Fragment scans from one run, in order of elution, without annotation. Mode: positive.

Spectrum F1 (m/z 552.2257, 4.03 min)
148.006   1704; 150.016   426; 183.119   435; 225.109   403; 251.175   734; 397.304   544;
398.314   408; 411.243   802; 500.221   942; 500.252   548; 534.226   1183; 535.226   625;
536.252   712; 552.229   10000

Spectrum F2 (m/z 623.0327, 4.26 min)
289.946   797; 331.952   1452; 351.960   1105; 393.970   2459; 413.975   1510; 415.973   1367;
455.988   2302; 457.988   658; 475.995   2515; 477.988   3938; 540.005   9904; 541.012   1319;
558.018   3525; 623.033   10000

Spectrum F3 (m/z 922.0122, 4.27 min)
168.950   611; 236.155   554; 393.232   546; 560.267   2019; 565.970   733; 673.130   570;
678.000   611; 922.019   10000

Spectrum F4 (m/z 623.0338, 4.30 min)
289.944   747; 331.955   1475; 351.961   877; 393.971   2221; 413.976   1544; 415.972   1326;
455.989   2083; 475.994   2243; 477.989   4048; 478.976   603; 540.007   10000; 541.010   1295;
558.018   3646; 623.032   8588

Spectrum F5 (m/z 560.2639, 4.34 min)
150.005   86; 295.146   82; 326.202   102; 337.227   176; 337.263   225; 372.275   91;
506.234   193; 525.228   92; 542.223   112; 543.252   121; 554.262   145; 555.247   81;
558.227   230; 560.261   10000

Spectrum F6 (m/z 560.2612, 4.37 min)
177.080   215; 192.038   195; 213.173   225; 298.927   177; 319.244   233; 324.091   177;
337.248   202; 346.042   174; 368.884   174; 443.270   174; 481.263   323; 506.159   179;
558.253   245; 560.262   10000

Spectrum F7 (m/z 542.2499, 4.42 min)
111.080   337; 136.042   370; 148.006   1329; 149.005   301; 149.990   442; 150.004   566;
275.200   410; 362.265   313; 442.292   313; 468.264   285; 468.326   305; 486.248   381;
503.274   301; 542.255   10000

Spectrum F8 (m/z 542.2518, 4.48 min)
140.071   146; 150.006   92; 184.077   92; 227.058   131; 319.231   131; 337.219   126;
337.241   214; 354.241   104; 481.258   91; 485.243   163; 524.260   279; 537.222   149;
540.196   128; 542.252   10000

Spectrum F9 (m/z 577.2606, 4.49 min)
520.280   663; 536.067   651; 536.237   7515; 537.242   2708; 538.229   677; 542.255   1255;
554.157   762; 554.236   10000; 555.240   4507; 556.250   1663; 572.213   1610; 572.257   2300;
573.257   801; 575.259   749

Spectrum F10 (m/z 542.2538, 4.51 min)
148.004   376; 226.105   253; 253.190   338; 341.045   264; 397.309   331; 398.304   345;
473.326   418; 474.341   327; 486.104   260; 492.314   260; 525.337   257; 536.244   260;
540.251   309; 542.253   10000

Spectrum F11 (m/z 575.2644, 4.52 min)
95.088   228; 142.895   226; 142.941   2903; 379.305   273; 417.311   216; 455.303   221;
462.266   253; 536.132   211; 536.235   618; 554.184   447; 554.244   1165; 572.248   340;
573.240   285; 575.260   10000

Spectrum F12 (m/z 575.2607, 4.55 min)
125.993   392; 126.022   367; 142.940   3115; 229.040   396; 231.139   343; 379.197   411;
395.279   338; 455.316   406; 520.297   672; 536.234   566; 539.374   435; 554.244   1001;
573.218   406; 575.260   10000

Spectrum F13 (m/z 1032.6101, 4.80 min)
339.268   311; 399.323   217; 417.333   247; 464.281   10000; 465.284   3074; 466.279   654;
482.291   2546; 483.294   859; 500.302   2979; 501.307   904; 502.305   275; 952.659   234

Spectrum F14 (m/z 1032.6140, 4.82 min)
339.269   296; 399.332   236; 417.333   323; 464.281   10000; 465.286   3042; 466.285   818;
467.279   214; 482.291   2820; 483.295   815; 484.296   238; 500.301   2871; 501.307   983;
502.307   288; 952.668   225

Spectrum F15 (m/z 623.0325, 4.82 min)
289.942   804; 331.952   1104; 351.962   1242; 393.973   2844; 413.975   1667; 415.973   1655;
455.988   2170; 457.980   992; 475.996   2280; 477.985   3758; 540.006   10000; 541.007   1351;
558.019   3588; 623.031   9848

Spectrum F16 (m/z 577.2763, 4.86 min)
133.068   143; 142.939   836; 162.964   137; 457.280   170; 457.322   239; 538.155   222;
538.255   848; 539.236   321; 541.251   156; 556.250   271; 561.340   173; 571.271   140;
575.270   251; 577.275   10000

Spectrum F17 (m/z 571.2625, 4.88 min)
136.912   376; 245.071   497; 316.220   418; 323.177   404; 457.279   442; 457.320   553;
473.300   507; 475.334   1705; 476.268   395; 476.350   446; 553.227   1301; 554.266   418;
569.242   437; 571.256   10000

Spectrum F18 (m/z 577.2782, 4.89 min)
142.938   1476; 159.117   325; 199.058   310; 219.118   310; 248.152   292; 292.047   317;
461.256   296; 538.185   317; 538.262   1310; 539.260   548; 546.249   310; 556.262   426;
575.244   523; 577.280   10000

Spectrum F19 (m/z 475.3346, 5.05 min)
113.030   367; 134.999   324; 147.112   472; 149.013   363; 182.163   406; 205.007   334;
257.110   539; 302.147   320; 414.294   353; 457.202   329; 472.268   329; 473.276   320;
475.339   10000

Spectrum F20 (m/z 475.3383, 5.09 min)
310.079   405; 370.069   447; 414.273   496; 414.304   544; 428.344   417; 473.328   1015;
475.338   10000

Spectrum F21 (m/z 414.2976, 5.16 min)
129.066   979; 414.299   10000

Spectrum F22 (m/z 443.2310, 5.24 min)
198.088   384; 251.012   415; 369.164   410; 376.175   420; 386.145   379; 415.124   978;
415.201   8306; 416.198   2239; 417.203   768; 441.187   343; 443.236   10000

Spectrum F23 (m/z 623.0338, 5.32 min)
289.944   818; 331.954   1614; 351.959   826; 393.970   2725; 413.975   1685; 415.975   1668;
455.987   2656; 457.982   770; 475.987   2246; 477.988   4235; 540.006   10000; 541.008   1364;
558.017   3273; 623.032   9269

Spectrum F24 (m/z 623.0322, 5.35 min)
289.948   826; 331.955   1141; 351.958   821; 393.974   2615; 413.981   1771; 415.975   1435;
455.986   2080; 457.982   691; 475.990   2494; 477.989   4068; 540.006   10000; 541.010   777;
558.020   3038; 623.036   8898

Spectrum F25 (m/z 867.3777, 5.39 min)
437.185   724; 438.190   392; 453.165   10000; 454.079   233; 454.167   2014; 455.165   1304

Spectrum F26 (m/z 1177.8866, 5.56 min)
339.267   325; 357.277   10000; 358.280   2590; 359.285   356; 375.287   1055; 376.290   356;
785.597   221

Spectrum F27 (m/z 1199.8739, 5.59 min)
135.005   561; 190.990   493; 250.188   594; 287.018   486; 415.115   500; 415.277   10000;
416.190   743; 416.286   2561; 417.261   547; 417.289   568; 433.291   2542; 434.292   581;
643.952   594; 1180.693   480

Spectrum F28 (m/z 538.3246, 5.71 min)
95.046   483; 98.985   509; 164.058   792; 253.218   522; 255.147   464; 260.004   483;
297.101   464; 304.006   515; 341.218   451; 360.273   10000; 361.283   2333; 406.284   7056;
407.279   2603; 510.352   483

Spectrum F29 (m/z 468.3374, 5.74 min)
104.106   7402; 125.000   1796; 136.101   605; 166.067   682; 184.074   10000; 185.079   962;
186.082   930; 192.993   471; 253.195   439

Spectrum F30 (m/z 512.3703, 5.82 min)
99.103   523; 104.110   6606; 124.978   516; 124.997   778; 175.037   536; 181.012   922;
184.074   10000; 191.058   529; 204.152   575; 214.151   497; 240.096   490; 322.144   497;
375.196   477; 512.369   1202

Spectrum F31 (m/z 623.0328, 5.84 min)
289.942   1095; 331.951   1243; 351.959   851; 393.968   2375; 413.975   1482; 415.971   1636;
455.986   1904; 475.995   2293; 477.991   3857; 478.976   916; 540.005   10000; 541.014   1273;
558.017   2995; 623.030   8061

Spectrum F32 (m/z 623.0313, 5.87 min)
289.944   798; 331.949   1442; 351.960   1152; 393.973   2748; 413.979   1812; 415.973   1679;
455.988   1977; 457.983   727; 475.992   2567; 477.989   4322; 540.007   10000; 541.007   1391;
558.015   3783; 623.033   9730

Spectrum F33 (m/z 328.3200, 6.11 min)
104.071   2102; 152.066   308; 153.096   341; 171.097   248; 215.028   365; 228.975   271;
283.329   231; 328.318   10000

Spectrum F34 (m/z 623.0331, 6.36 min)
269.934   771; 289.947   755; 331.953   1768; 351.958   1088; 393.967   1665; 413.979   1576;
415.973   1626; 455.990   1994; 475.996   2505; 477.991   4510; 540.009   10000; 541.009   1253;
558.018   3452; 623.032   7344

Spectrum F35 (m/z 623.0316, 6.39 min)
289.943   986; 331.952   1124; 351.963   906; 393.974   2423; 413.973   1440; 415.969   1211;
455.987   2091; 457.984   842; 475.995   2244; 477.992   4008; 540.008   10000; 541.014   1326;
558.018   3068; 623.029   8411

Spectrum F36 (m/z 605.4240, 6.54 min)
184.068   418; 195.115   395; 200.956   642; 217.034   671; 288.930   400; 316.152   412;
345.220   406; 475.226   412; 573.500   395; 591.363   448; 605.423   10000

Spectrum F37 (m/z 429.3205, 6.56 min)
100.053   360; 105.074   336; 120.080   963; 123.112   378; 148.081   383; 160.021   323;
227.142   406; 248.976   350; 252.272   318; 261.142   640; 317.931   323; 429.321   10000

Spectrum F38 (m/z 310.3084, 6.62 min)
109.100   750; 149.129   518; 310.309   10000

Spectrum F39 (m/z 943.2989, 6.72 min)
135.001   333; 226.945   356; 264.260   250; 274.098   244; 322.269   10000; 323.269   2043;
324.264   278; 336.075   211; 343.244   219; 358.250   225; 422.836   206; 434.233   203;
644.007   1047

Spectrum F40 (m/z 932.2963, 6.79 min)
200.954   267; 204.078   231; 252.249   279; 274.083   319; 311.255   10000; 312.255   1990;
313.256   282; 339.286   242; 398.982   228; 572.123   270; 643.890   208; 644.016   1973;
645.025   421; 888.345   205

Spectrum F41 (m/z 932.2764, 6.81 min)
144.067   452; 168.066   429; 186.073   410; 274.096   848; 275.074   424; 298.269   396;
311.256   10000; 312.261   2172; 339.261   429; 643.912   485; 644.020   2610; 645.017   457;
725.541   405; 929.498   499

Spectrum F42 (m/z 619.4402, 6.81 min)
125.992   784; 289.938   978; 331.953   1334; 351.957   1255; 393.969   3113; 413.968   1273;
415.977   1945; 455.984   2344; 475.993   2318; 477.985   4270; 540.009   10000; 540.998   776;
558.016   4043; 619.437   9688

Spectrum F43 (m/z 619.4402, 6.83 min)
289.938   659; 331.950   1042; 351.964   715; 393.974   2659; 395.962   602; 413.980   1392;
415.967   1476; 455.981   2214; 475.998   1860; 477.985   4497; 540.006   10000; 541.014   693;
558.018   4583; 619.440   7358

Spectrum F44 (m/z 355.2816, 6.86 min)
124.951   307; 133.046   336; 145.103   294; 149.068   336; 173.078   366; 175.112   362;
184.076   1416; 185.079   311; 265.262   345; 265.283   483; 303.164   412; 355.278   10000

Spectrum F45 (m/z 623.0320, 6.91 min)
289.939   1106; 329.959   993; 331.958   1605; 351.958   1017; 393.970   2671; 413.978   1038;
415.973   1395; 455.993   2177; 475.990   1708; 477.989   4008; 540.004   9977; 541.010   1255;
558.014   2517; 623.032   10000

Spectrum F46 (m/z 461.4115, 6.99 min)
135.122   408; 184.072   490; 444.270   397; 461.408   10000

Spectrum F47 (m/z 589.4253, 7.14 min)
172.034   286; 200.957   438; 237.085   286; 239.096   299; 337.275   564; 347.343   316;
454.005   294; 589.427   10000

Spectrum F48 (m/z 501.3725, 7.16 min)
109.094   166; 135.005   137; 195.002   195; 214.090   139; 226.939   217; 422.354   137;
483.341   174; 499.389   145; 501.375   10000

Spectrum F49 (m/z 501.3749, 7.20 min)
135.005   506; 279.033   714; 501.376   10000

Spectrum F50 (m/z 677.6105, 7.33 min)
95.085   301; 184.070   1262; 200.953   1349; 208.910   282; 278.273   282; 313.204   301;
314.196   319; 349.043   410; 349.268   379; 350.214   312; 350.298   10000; 351.291   2054;
352.301   699; 398.854   301

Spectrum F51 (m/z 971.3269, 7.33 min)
135.004   995; 158.966   938; 226.950   1201; 274.091   872; 350.166   822; 350.300   10000;
351.220   674; 351.277   2360; 351.309   3938; 352.287   699; 413.250   649; 415.138   674;
611.359   674; 644.020   1143

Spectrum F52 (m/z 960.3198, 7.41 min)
168.996   359; 226.948   558; 234.958   393; 244.924   354; 274.090   398; 301.861   354;
311.014   403; 339.203   898; 339.286   10000; 340.288   1879; 367.180   495; 585.316   359;
643.973   762; 644.016   2374

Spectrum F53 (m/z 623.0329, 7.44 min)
289.941   769; 290.929   850; 331.951   1214; 351.962   1203; 393.968   2004; 413.975   1843;
415.973   1440; 455.981   2051; 475.997   3001; 477.988   4106; 540.005   10000; 541.012   1014;
558.019   3608; 623.031   8665

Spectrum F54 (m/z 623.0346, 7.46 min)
269.940   816; 331.952   1568; 351.962   1010; 393.970   2494; 395.967   844; 413.977   1844;
415.968   1707; 455.987   2059; 475.995   2122; 477.987   3847; 540.003   9405; 540.995   1404;
558.011   3149; 623.032   10000

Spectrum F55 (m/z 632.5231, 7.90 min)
158.965   609; 177.125   190; 200.951   180; 226.956   783; 294.871   196; 295.181   190;
614.507   378; 624.950   190; 630.487   199; 632.524   10000

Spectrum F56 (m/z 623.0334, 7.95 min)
289.947   759; 331.955   1787; 351.959   1080; 391.979   811; 393.969   2217; 413.974   1816;
415.975   1189; 455.993   1725; 475.991   2149; 477.990   3784; 540.007   9049; 541.011   1631;
558.018   3605; 623.031   10000

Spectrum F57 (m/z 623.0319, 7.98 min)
331.953   1878; 352.947   820; 393.969   2423; 413.979   1070; 415.974   1088; 455.984   2441;
475.998   2561; 477.978   2755; 478.981   913; 540.004   10000; 541.004   1522; 557.959   1196;
558.013   3185; 623.028   9676

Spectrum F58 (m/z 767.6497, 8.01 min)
184.075   1449; 226.946   408; 329.247   475; 367.315   10000; 368.320   1982; 369.316   652;
423.292   213; 423.330   321; 514.461   360; 632.519   220; 638.447   443; 640.464   267;
697.533   338

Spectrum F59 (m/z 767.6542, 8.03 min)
184.074   2101; 186.078   627; 226.947   1783; 329.246   922; 330.245   627; 362.848   771;
367.260   2079; 367.318   10000; 368.317   2563; 514.459   1293; 632.504   582; 638.411   1504;
639.461   1134; 697.526   930

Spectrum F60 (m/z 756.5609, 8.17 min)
135.006   285; 184.070   3091; 216.926   399; 226.951   1289; 301.141   760; 352.933   266;
367.309   269; 413.190   399; 413.272   2375; 414.266   731; 420.880   272; 502.336   260;
576.481   263; 756.560   10000

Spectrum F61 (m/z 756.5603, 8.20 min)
158.968   654; 184.033   489; 184.074   4351; 185.084   454; 200.954   519; 216.929   423;
218.923   408; 226.952   1204; 352.899   419; 378.925   419; 413.263   1750; 414.259   754;
576.474   385; 756.558   10000

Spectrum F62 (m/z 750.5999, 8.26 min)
189.017   367; 301.138   1238; 413.264   10000; 414.265   2681; 415.271   421

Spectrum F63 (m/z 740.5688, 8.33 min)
158.966   456; 174.956   549; 184.069   637; 200.915   468; 200.949   1835; 226.948   812;
264.932   468; 301.210   584; 336.925   1082; 560.500   2151; 684.445   859; 684.491   1163;
685.502   684; 740.572   10000

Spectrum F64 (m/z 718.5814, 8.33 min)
174.949   513; 184.025   484; 184.073   10000; 185.080   506; 200.949   626; 256.268   588;
264.269   833; 282.278   1307; 300.290   1366; 318.303   602; 520.513   503; 538.516   1787;
539.526   966; 556.530   597

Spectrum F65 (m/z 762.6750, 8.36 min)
184.074   2883; 200.954   766; 216.925   527; 226.951   1918; 352.914   734; 360.319   8628;
361.317   3196; 362.338   531; 423.325   524; 424.317   435; 425.335   10000; 426.343   3162;
427.346   895; 466.361   535

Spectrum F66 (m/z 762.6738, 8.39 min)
99.082   611; 174.955   671; 184.076   6836; 185.074   765; 200.944   1068; 216.928   1840;
218.925   908; 226.951   2178; 352.921   617; 360.319   7529; 361.326   2368; 425.339   10000;
426.332   2754; 428.273   576

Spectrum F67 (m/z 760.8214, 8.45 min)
158.963   1532; 184.075   10000; 185.079   867; 200.956   1323; 216.921   3374; 218.905   851;
226.954   3948; 352.882   913; 354.900   1006; 357.274   836; 360.232   906; 360.303   1772;
420.886   859; 425.348   1703

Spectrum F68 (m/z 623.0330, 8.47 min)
216.924   1039; 289.938   1221; 331.963   1475; 351.960   1058; 393.973   2486; 413.991   1537;
415.945   1131; 455.987   2707; 475.991   3195; 477.988   2888; 540.006   10000; 541.006   1786;
558.014   3969; 623.031   6231

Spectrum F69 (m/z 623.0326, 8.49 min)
200.949   1223; 216.922   1108; 351.946   1242; 353.950   1061; 393.971   2684; 413.970   1484;
415.967   1504; 455.985   1931; 475.988   1827; 477.989   4124; 540.004   10000; 541.012   1103;
558.020   2655; 623.034   9401

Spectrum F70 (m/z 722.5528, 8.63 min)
174.955   171; 184.073   3760; 185.067   344; 200.949   324; 226.951   467; 242.933   211;
244.978   356; 252.883   171; 310.925   244; 420.904   161; 542.499   229; 560.508   197;
676.639   169; 722.553   10000

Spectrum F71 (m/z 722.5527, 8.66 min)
104.108   326; 135.003   500; 162.057   332; 174.959   1044; 184.074   5747; 184.886   369;
185.073   399; 200.951   1262; 226.954   1786; 242.935   930; 245.120   306; 310.915   497;
378.916   342; 722.548   10000

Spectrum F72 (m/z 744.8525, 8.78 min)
158.961   1509; 184.074   968; 185.081   634; 200.954   10000; 226.956   1400; 282.275   1890;
300.289   864; 310.927   720; 336.925   2477; 404.908   1331; 471.364   766; 566.506   991;
566.553   1860; 567.550   703

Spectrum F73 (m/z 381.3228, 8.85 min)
109.108   332; 135.094   520; 149.105   530; 184.895   377; 185.108   278; 199.121   3557;
200.124   597; 212.129   290; 262.220   278; 290.270   1959; 291.272   338; 303.275   845;
340.355   303; 381.323   10000

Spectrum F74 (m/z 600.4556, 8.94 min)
158.964   783; 190.908   421; 200.952   3728; 226.953   1234; 270.970   341; 313.314   357;
341.360   536; 532.470   10000; 533.352   464; 533.411   1200; 533.466   1724; 534.414   430;
534.477   753; 535.469   481

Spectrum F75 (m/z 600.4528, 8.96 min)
158.963   2242; 190.923   939; 192.917   667; 200.953   4934; 226.950   4004; 242.840   543;
284.804   543; 326.902   861; 330.821   667; 532.378   1311; 532.466   10000; 533.465   2405;
597.450   629; 597.600   1327

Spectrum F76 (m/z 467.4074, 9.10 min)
96.094   307; 135.004   742; 161.023   339; 214.087   316; 230.232   320; 327.190   316;
371.315   311; 467.404   10000

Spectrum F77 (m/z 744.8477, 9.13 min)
134.998   894; 158.962   674; 200.900   490; 200.951   10000; 216.922   848; 226.951   1702;
270.952   900; 336.928   3103; 362.902   461; 362.932   565; 404.854   657; 404.905   1090;
472.898   1044; 590.852   467

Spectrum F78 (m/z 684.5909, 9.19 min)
109.098   549; 134.994   611; 159.130   444; 216.924   746; 226.940   432; 274.243   493;
345.247   469; 546.481   1931; 547.474   845; 623.564   475; 681.525   944; 682.469   660;
682.572   759; 684.593   10000

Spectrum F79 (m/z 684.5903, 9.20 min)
171.117   423; 216.156   319; 216.933   338; 226.950   842; 419.384   319; 538.496   347;
681.542   571; 682.524   447; 684.593   10000

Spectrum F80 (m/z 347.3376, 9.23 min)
115.056   424; 123.074   361; 137.103   897; 138.109   382; 150.114   637; 163.124   388;
165.139   1630; 212.939   366; 291.284   955; 332.305   610; 347.339   10000

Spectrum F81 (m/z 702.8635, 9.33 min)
158.963   1899; 174.957   325; 200.954   1294; 226.885   343; 226.952   10000; 227.954   1015;
294.198   401; 294.935   1236; 321.203   474; 332.225   320; 362.928   1750; 499.371   586;
596.979   329; 700.531   559

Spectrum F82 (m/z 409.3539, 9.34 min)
135.089   570; 136.102   446; 149.109   681; 163.121   526; 164.105   718; 199.071   539;
199.118   3772; 200.127   898; 205.066   471; 296.210   415; 318.302   2612; 331.275   520;
409.353   10000

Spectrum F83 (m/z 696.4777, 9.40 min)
158.964   219; 200.951   398; 216.925   395; 226.956   897; 560.339   349; 560.499   10000;
561.506   4587; 562.505   1052

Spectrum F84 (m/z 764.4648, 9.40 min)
158.965   10000; 200.931   319; 200.954   315; 216.922   1093; 218.928   319; 226.906   454;
226.950   8184; 354.895   420; 435.237   345; 560.502   3076; 561.491   1206; 562.533   345;
747.712   307; 761.663   445

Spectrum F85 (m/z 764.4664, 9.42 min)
158.965   10000; 200.953   1324; 216.910   917; 218.913   486; 218.978   634; 226.949   6035;
362.939   542; 420.870   450; 422.871   437; 437.180   548; 560.500   2174; 561.498   2124;
631.272   536; 761.567   486

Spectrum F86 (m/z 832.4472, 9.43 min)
135.003   326; 158.915   387; 158.964   4353; 200.948   407; 226.951   10000; 227.958   349;
294.942   605; 362.928   355; 420.879   384; 560.496   1749; 561.500   802; 828.648   317;
829.659   526; 830.691   424

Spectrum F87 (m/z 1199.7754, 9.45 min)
226.953   212; 294.932   208; 404.920   150; 528.840   131; 730.281   171; 1195.167   155;
1196.228   218; 1197.077   132; 1197.198   396; 1197.649   228; 1197.771   438; 1198.184   273;
1198.243   373; 1199.771   10000

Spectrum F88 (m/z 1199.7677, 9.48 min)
216.916   183; 218.927   288; 226.935   228; 226.959   391; 239.095   212; 457.847   162;
760.822   199; 1195.196   183; 1196.216   421; 1197.173   310; 1197.769   253; 1198.170   181;
1198.223   403; 1199.773   10000

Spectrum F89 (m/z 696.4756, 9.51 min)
106.964   637; 158.966   1926; 161.012   798; 216.921   1842; 218.914   1113; 226.952   4958;
227.109   560; 294.933   609; 311.304   560; 352.864   532; 352.905   623; 560.495   10000;
561.503   3418; 562.500   1996

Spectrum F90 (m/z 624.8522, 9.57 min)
158.961   1111; 200.952   710; 216.922   1642; 218.921   1005; 226.949   2502; 340.355   814;
393.968   894; 475.997   736; 478.002   953; 540.005   2208; 558.016   718; 560.493   1587;
622.032   10000; 623.037   3022

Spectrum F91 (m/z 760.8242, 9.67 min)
148.934   678; 158.964   3127; 200.952   3152; 216.922   8550; 218.918   1613; 226.951   10000;
294.938   910; 352.887   1324; 362.916   1085; 391.267   703; 420.876   1252; 422.899   742;
758.584   1237; 758.649   1149

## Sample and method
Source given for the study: animalia
Instrument: maXis
Preparation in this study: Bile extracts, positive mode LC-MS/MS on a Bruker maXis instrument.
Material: bile
Method: positive mode LC-MS/MS, maXis
Dataset: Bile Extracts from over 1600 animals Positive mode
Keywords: Bile Acids, Animals, Bile Salts
